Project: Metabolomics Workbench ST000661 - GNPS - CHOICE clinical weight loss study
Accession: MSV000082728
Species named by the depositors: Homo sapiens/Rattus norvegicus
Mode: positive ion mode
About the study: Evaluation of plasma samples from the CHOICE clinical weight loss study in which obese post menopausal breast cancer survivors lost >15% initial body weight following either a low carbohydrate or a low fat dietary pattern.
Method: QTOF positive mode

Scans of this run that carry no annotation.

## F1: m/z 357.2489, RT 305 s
**≤ 10 %** 86.097,162.945,236.237,348.254
**10–40 %** 118.922
**> 40 %** 348.244,357.250

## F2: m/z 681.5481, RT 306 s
**≤ 10 %** 184.073,185.087,223.049,271.214,321.024,331.129,433.159,453.118,468.466,474.474,492.472,509.180,509.205,565.233,565.256,583.260,622.327,639.319
**10–40 %** 498.485,621.311,622.476
**> 40 %** 681.552

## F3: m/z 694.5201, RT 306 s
**≤ 10 %** 184.079,264.264,280.258,280.279,346.006,357.258,448.779,474.472,498.482,624.408,654.419,664.985,665.010,692.335
**10–40 %** 492.478,579.534
**> 40 %** 694.520

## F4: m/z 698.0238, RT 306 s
**≤ 10 %** 146.982,474.471,515.453,639.464,698.019
**> 40 %** 514.461,638.452

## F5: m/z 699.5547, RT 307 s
**≤ 10 %** 146.981,184.074,514.459,579.526,601.513,638.461,639.413,697.319
**10–40 %** 515.463,639.458
**> 40 %** 516.468,640.460

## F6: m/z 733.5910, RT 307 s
**10–40 %** 184.074,733.593
**> 40 %** 675.545

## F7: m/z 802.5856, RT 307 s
**≤ 10 %** 185.082,444.217,608.467,619.450,697.528,743.468,784.644,800.016
**10–40 %** 184.073
**> 40 %** 784.581,802.585

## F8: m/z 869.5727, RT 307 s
**10–40 %** 184.074,869.573
**> 40 %** 675.543

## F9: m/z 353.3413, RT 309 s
**≤ 10 %** 84.083,85.042,116.971,127.090,155.050,190.935,195.037,198.126,212.139,233.979,250.992,252.130,269.159,270.142,270.166,311.039,311.140,311.981
**10–40 %** 146.872,148.890,285.279
**> 40 %** 69.073,232.983,293.005,353.340

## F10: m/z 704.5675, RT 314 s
**≤ 10 %** 125.000,187.082,686.559
**10–40 %** 184.074,185.076,186.078
**> 40 %** 704.571

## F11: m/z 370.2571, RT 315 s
**≤ 10 %** 118.915,184.069,184.097,222.023,232.987,240.034,252.152
**10–40 %** 162.946,262.253,361.254
**> 40 %** 370.259

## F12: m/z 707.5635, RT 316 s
**≤ 10 %** 184.074,185.079,494.484,500.488,501.486,518.482,648.564,705.351
**10–40 %** 524.505,648.497
**> 40 %** 707.569

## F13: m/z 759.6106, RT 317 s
**10–40 %** 184.072
**> 40 %** 701.561

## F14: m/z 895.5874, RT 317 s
**10–40 %** 184.073,895.589
**> 40 %** 701.559

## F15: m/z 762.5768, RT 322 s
**≤ 10 %** 621.484,664.466
**10–40 %** 184.072,762.571
**> 40 %** 704.525

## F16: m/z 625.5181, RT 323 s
**≤ 10 %** 339.286,431.357
**10–40 %** 116.969
**> 40 %** 195.036,625.521

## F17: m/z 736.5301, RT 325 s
**≤ 10 %** 595.444,734.177
**10–40 %** 311.269,434.298
**> 40 %** 184.072,595.477

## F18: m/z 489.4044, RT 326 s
**≤ 10 %** 59.084,111.133
**10–40 %** 59.062,195.030
**> 40 %** 489.404

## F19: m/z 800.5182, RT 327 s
**≤ 10 %** 146.979,185.074,595.471,600.502,617.501,740.456,741.501,742.537,748.502,778.531,798.002,798.047
**10–40 %** 184.073,617.455,741.454
**> 40 %** 800.528

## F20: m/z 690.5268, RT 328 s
**≤ 10 %** 125.000,672.550
**10–40 %** 185.077
**> 40 %** 184.074

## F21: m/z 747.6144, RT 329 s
**≤ 10 %** 124.999,729.607,730.546
**> 40 %** 184.074,689.556

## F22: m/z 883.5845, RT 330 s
**≤ 10 %** 283.017,786.515
**10–40 %** 184.073,689.598
**> 40 %** 689.556

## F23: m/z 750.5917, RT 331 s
**≤ 10 %** 146.981,184.072,451.307,502.331,503.333,545.507,548.471,566.488,566.506,567.438,690.483,692.530,748.141
**> 40 %** 567.493,691.484

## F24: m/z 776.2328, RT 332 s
**≤ 10 %** 73.049,86.101,149.048,184.072,184.091,185.076,207.031,221.085,223.062,250.971,266.998,295.098,297.083,359.029,389.110,415.037,519.138,593.452,717.423,717.450,717.468,730.583,752.519
**10–40 %** 281.051,341.017,355.070,429.091,445.119,503.104,730.540,741.199
**> 40 %** 371.100,776.231

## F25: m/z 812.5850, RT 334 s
**≤ 10 %** 502.328,693.442,752.514,752.541,776.507,794.593
**10–40 %** 184.075
**> 40 %** 754.538

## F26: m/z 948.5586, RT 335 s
**10–40 %** 184.073,948.563
**> 40 %** 754.537

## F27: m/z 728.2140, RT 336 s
**≤ 10 %** 124.999
**> 40 %** 184.072

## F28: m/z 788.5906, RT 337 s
**10–40 %** 184.073,788.584
**> 40 %** 730.537

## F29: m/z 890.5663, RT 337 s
**≤ 10 %** 219.176,327.288,621.487,804.536,808.511,832.594,873.536,873.571,890.573
**10–40 %** 184.074
**> 40 %** 613.520

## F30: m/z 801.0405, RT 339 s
**≤ 10 %** 125.001,203.142,220.177,526.333,566.345,597.481,616.348,728.461,780.539,780.556,799.002
**10–40 %** 801.035
**> 40 %** 184.075,219.175,784.525
